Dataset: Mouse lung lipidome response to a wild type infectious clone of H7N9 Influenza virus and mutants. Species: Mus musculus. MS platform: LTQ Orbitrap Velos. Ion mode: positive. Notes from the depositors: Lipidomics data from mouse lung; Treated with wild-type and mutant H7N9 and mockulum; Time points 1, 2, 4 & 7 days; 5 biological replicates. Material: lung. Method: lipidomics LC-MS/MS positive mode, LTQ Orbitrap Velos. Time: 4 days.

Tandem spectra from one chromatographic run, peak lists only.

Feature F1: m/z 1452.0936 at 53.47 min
- over 25%: 718.6350 / 734.6229 / 692.6896 / 760.7043
- 5 to 25%: 732.6527 / 717.8115 / 917.7114 / 736.6470 / 748.7627 / 875.7953

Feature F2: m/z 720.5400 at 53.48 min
- over 25%: 551.6017 / 579.6290 / 184.0667
- 5 to 25%: 578.6530 / 577.6222
- up to 5%: 552.2437 / 580.4363

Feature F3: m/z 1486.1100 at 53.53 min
- over 25%: 751.7221 / 734.6654 / 735.6487 / 1427.2852 / 752.8115 / 750.7511 / 765.7415 / 736.7820 / 919.9958
- 5 to 25%: 749.8022

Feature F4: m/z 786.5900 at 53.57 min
- over 25%: 184.0047 / 726.5444
- 5 to 25%: 727.5389 / 725.5691 / 184.9545
- up to 5%: 602.5773

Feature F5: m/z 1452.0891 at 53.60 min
- over 25%: 720.6927 / 734.6718
- 5 to 25%: 719.7633 / 1395.3015 / 735.9313 / 748.7571 / 762.8721 / 760.6735 / 917.8254 / 718.8475

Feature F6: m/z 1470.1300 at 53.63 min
- over 25%: 735.6714 / 734.6633 / 736.6941
- 5 to 25%: 749.7026 / 750.6846 / 748.6911 / 918.7428 / 1411.2314
- up to 5%: 919.8062

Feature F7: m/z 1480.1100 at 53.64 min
- over 25%: 720.6765 / 760.6974 / 734.7189 / 746.6354 / 719.7250
- 5 to 25%: 1421.2599 / 748.6531 / 774.7200 / 745.7267 / 744.7532

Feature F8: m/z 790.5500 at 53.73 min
- over 25%: 605.6261 / 649.6123 / 184.0344
- 5 to 25%: 772.6370 / 747.5825 / 731.5894
- up to 5%: 730.5432

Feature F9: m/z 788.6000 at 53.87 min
- over 25%: 183.9930
- 5 to 25%: 184.9919 / 729.5504 / 185.9364 / 745.5668

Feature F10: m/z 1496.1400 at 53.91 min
- over 25%: 761.6887 / 735.6897 / 760.7039 / 762.6827 / 734.7007 / 736.6775
- 5 to 25%: 775.7845 / 749.7720 / 1437.2865 / 748.7190

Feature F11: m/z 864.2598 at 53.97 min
- over 25%: 355.0331 / 815.2200 / 782.6951 / 503.0953 / 829.1838 / 445.1779
- 5 to 25%: 429.0809 / 577.1579 / 184.0714 / 371.0818

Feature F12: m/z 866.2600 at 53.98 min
- over 25%: 817.3768 / 355.0571 / 357.0895 / 831.1876 / 356.0665 / 505.1416
- 5 to 25%: 816.7262 / 783.6549 / 431.1139 / 447.1385

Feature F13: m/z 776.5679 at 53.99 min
- over 25%: 184.0312 / 390.3058 / 758.6555 / 416.3501 / 387.3326 / 364.3173
- 5 to 25%: 635.6274 / 413.3235 / 388.2821 / 361.2994

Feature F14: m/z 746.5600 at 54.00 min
- over 25%: 184.0313 / 605.6438 / 577.6301 / 703.5521
- 5 to 25%: 604.6753 / 184.9383 / 603.6765

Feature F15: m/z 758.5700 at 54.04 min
- over 25%: 184.0154 / 698.5492 / 699.5356
- 5 to 25%: 574.5308 / 577.5731 / 697.7028
- up to 5%: 575.5092

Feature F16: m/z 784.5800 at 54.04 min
- over 25%: 184.0724
- 5 to 25%: 146.9812 / 601.5053 / 725.4974 / 600.5019 / 784.5723
- up to 5%: 579.5233

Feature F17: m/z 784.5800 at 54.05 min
- over 25%: 724.6116 / 725.5375
- 5 to 25%: 600.5933 / 184.0140 / 723.6930 / 601.5920

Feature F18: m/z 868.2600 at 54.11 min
- over 25%: 819.0894 / 357.1052 / 833.3794
- 5 to 25%: 505.0009 / 355.1481 / 356.1462 / 683.5946 / 506.2414 / 431.1863 / 359.1434

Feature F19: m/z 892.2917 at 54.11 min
- over 25%: 355.0980 / 815.2429
- 5 to 25%: 503.1925 / 829.3182 / 577.1567 / 281.1287 / 429.1260 / 445.2220 / 371.1346 / 341.0461

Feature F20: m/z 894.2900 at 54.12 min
- over 25%: 817.2109 / 354.9984 / 357.0541 / 356.0790 / 505.2074 / 281.0683 / 503.2291
- 5 to 25%: 431.1829 / 430.2056 / 610.2645

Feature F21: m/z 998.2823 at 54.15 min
- over 25%: 963.2633 / 503.1534 / 429.1140 / 355.0818 / 281.0888
- 5 to 25%: 371.0316 / 341.0511 / 445.3170 / 961.9160 / 267.1711

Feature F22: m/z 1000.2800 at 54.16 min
- over 25%: 965.3763 / 964.6483 / 505.3152
- 5 to 25%: 429.0580 / 430.1340 / 431.1083 / 504.1705 / 503.2148 / 355.2105 / 280.9486

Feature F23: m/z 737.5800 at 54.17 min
- over 25%: 184.0723 / 185.0759 / 186.0766
- up to 5%: 124.9992

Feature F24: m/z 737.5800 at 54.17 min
- over 25%: 184.0114 / 185.0185 / 186.0092
- up to 5%: 187.0128

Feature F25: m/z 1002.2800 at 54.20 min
- over 25%: 967.3217 / 431.1256
- 5 to 25%: 429.1104 / 506.2696 / 430.1761 / 503.3334 / 371.2097 / 964.8625 / 504.2198 / 447.3007

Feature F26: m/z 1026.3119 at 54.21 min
- over 25%: 355.1624 / 429.1330 / 503.1988 / 281.0895 / 963.1948 / 341.0540 / 445.1671
- 5 to 25%: 371.1651 / 324.9773 / 251.0430

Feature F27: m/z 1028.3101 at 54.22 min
- over 25%: 429.1708 / 965.2412 / 505.1599 / 503.1854 / 341.0681 / 355.1454 / 281.0452 / 430.1832 / 356.1434 / 504.2114

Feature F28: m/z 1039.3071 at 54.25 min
- over 25%: 1021.9845 / 910.7839 / 981.0887 / 911.9214 / 950.9005 / 1021.1429 / 427.3520 / 525.4991 / 975.3931 / 982.0881

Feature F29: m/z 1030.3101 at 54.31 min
- over 25%: 967.2391 / 505.1988 / 431.2141 / 282.1299 / 343.0630 / 344.0766 / 445.0850 / 430.1158 / 342.1256 / 433.3117

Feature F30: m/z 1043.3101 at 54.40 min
- over 25%: 1025.2100 / 970.8241 / 799.6110 / 682.4535 / 941.8831 / 999.1993 / 405.3173 / 802.6680 / 943.7095
- 5 to 25%: 1026.0433

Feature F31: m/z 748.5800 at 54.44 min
- over 25%: 184.0453 / 364.2720
- 5 to 25%: 385.3083 / 730.6140 / 705.5759 / 650.6202 / 607.6089

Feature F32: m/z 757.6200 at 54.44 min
- over 25%: 146.9811 / 184.0723 / 574.4853 / 698.4758 / 552.5038
- 5 to 25%: 573.4821 / 551.5011 / 697.4694 / 147.9843

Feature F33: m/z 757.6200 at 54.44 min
- over 25%: 698.5952 / 697.6396 / 184.0845
- 5 to 25%: 574.6158 / 739.7152 / 573.6913

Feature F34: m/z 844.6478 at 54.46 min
- over 25%: 703.6378 / 659.6301 / 826.7437
- 5 to 25%: 183.9903 / 785.6290 / 784.4749 / 786.7162 / 588.4550 / 218.0302
- up to 5%: 827.7505

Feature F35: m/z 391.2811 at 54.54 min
- over 25%: 148.9635 / 279.1106 / 113.0844
- 5 to 25%: 167.0460 / 261.0506 / 293.2825 / 373.3470
- up to 5%: 292.3495

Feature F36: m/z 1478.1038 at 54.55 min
- over 25%: 718.6854 / 744.7531 / 760.6456 / 734.7430
- 5 to 25%: 748.6752 / 761.6522 / 762.3795 / 758.6730 / 745.8771 / 667.7681

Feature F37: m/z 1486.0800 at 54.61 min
- over 25%: 749.6937 / 751.6632 / 735.7776 / 577.6919 / 750.6824 / 810.7596 / 627.6036 / 768.7320 / 752.5870 / 736.6864

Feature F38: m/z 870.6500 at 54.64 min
- over 25%: 729.6406 / 685.7653 / 852.6455 / 811.6533 / 812.7720 / 184.0528 / 810.6714
- 5 to 25%: 772.6104 / 853.6552 / 814.6897

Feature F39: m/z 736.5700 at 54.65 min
- over 25%: 184.0725 / 185.0761
- 5 to 25%: 186.0769

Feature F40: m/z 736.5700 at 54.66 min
- over 25%: 184.0228 / 184.9969
- 5 to 25%: 186.0150

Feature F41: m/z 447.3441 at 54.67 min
- over 25%: 289.1072 / 141.0614 / 307.1780
- 5 to 25%: 85.1100 / 99.0625 / 148.9359 / 431.1152

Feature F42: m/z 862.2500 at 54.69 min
- over 25%: 184.0551 / 802.6301
- 5 to 25%: 445.1406 / 677.6899 / 429.1654 / 843.8444 / 775.7122 / 371.0894 / 760.7815 / 844.7816

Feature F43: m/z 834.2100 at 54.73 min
- over 25%: 774.6465 / 775.5940
- 5 to 25%: 445.1601 / 371.1180 / 650.6121 / 429.1340 / 184.0709 / 355.0966 / 773.7548 / 341.0383

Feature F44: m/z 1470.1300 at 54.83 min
- over 25%: 735.6484 / 734.6868 / 736.6376
- 5 to 25%: 749.6832 / 750.6940 / 748.6327 / 918.7471
- up to 5%: 1411.2047 / 919.7679

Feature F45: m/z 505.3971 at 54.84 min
- over 25%: 447.3426 / 460.4950 / 445.4514 / 446.3973 / 488.4970 / 283.0836 / 364.3744
- 5 to 25%: 375.3220 / 459.7923 / 469.4668

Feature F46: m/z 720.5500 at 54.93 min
- over 25%: 579.6060 / 184.0529 / 551.6116
- 5 to 25%: 578.6511 / 577.6328

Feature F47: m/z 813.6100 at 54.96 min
- over 25%: 184.0724
- 5 to 25%: 185.0760 / 186.0768
- up to 5%: 124.9993

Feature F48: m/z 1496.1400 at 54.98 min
- over 25%: 761.6656 / 735.6373 / 762.6606 / 736.6300 / 734.6267 / 760.6284
- 5 to 25%: 775.7368 / 1437.2286 / 748.6334 / 749.6439

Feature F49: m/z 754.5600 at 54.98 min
- over 25%: 571.4671 / 146.9812 / 695.4506 / 390.3074 / 549.4832 / 391.3100
- 5 to 25%: 184.0723 / 389.3029 / 695.5505
- up to 5%: 365.2649

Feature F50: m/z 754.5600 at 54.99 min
- over 25%: 365.2943 / 695.5837 / 364.3130 / 366.2929 / 390.3492 / 736.6652 / 391.3321 / 613.6631
- 5 to 25%: 389.3402 / 571.5466

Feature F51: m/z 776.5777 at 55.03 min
- over 25%: 392.3067 / 385.3214 / 390.3384
- 5 to 25%: 758.6311 / 732.6022 / 184.0414 / 387.3198 / 635.6110 / 393.0005 / 733.5889

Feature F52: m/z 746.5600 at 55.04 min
- over 25%: 183.9925 / 605.6018
- 5 to 25%: 703.5648 / 728.6595 / 604.6044 / 184.9704 / 577.5776 / 603.6055

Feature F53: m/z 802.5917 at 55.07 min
- over 25%: 784.6632 / 184.0372 / 390.3383 / 416.3481 / 744.6962
- 5 to 25%: 413.3544 / 661.5941 / 387.4019 / 743.6979 / 418.3759

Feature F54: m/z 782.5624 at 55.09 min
- over 25%: 723.5598
- 5 to 25%: 599.5813 / 641.6202 / 184.0245

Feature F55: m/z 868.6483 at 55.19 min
- over 25%: 683.7186 / 810.7075 / 850.6342 / 808.7181
- 5 to 25%: 809.5778 / 584.1888 / 502.4169 / 685.5363 / 768.5795 / 781.6093

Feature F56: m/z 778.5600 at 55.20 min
- over 25%: 184.0723
- 5 to 25%: 185.0760 / 389.3036 / 387.2776 / 386.2758 / 385.2728 / 294.3148 / 295.3173 / 93.0692 / 392.2893

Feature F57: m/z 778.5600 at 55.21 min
- over 25%: 393.3128 / 392.3236 / 390.2978 / 760.6550 / 394.3175 / 386.3030 / 389.3331
- 5 to 25%: 387.2958 / 385.2929 / 759.6425

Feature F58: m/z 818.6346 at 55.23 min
- over 25%: 760.6914 / 184.0196 / 677.6542 / 633.6589 / 800.7057 / 759.6373
- 5 to 25%: 758.5811 / 775.5917 / 676.7159 / 774.5868

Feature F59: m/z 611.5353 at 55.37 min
- over 25%: 283.2672 / 356.0817 / 279.2522 / 355.0872 / 593.5930 / 284.2653
- 5 to 25%: 357.0986 / 311.3652 / 255.1996 / 277.2495

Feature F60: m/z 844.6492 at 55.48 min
- over 25%: 786.7673 / 659.7459 / 826.7910 / 703.7067 / 785.5917 / 184.0603
- 5 to 25%: 605.5925 / 721.6833 / 685.6489 / 603.6133
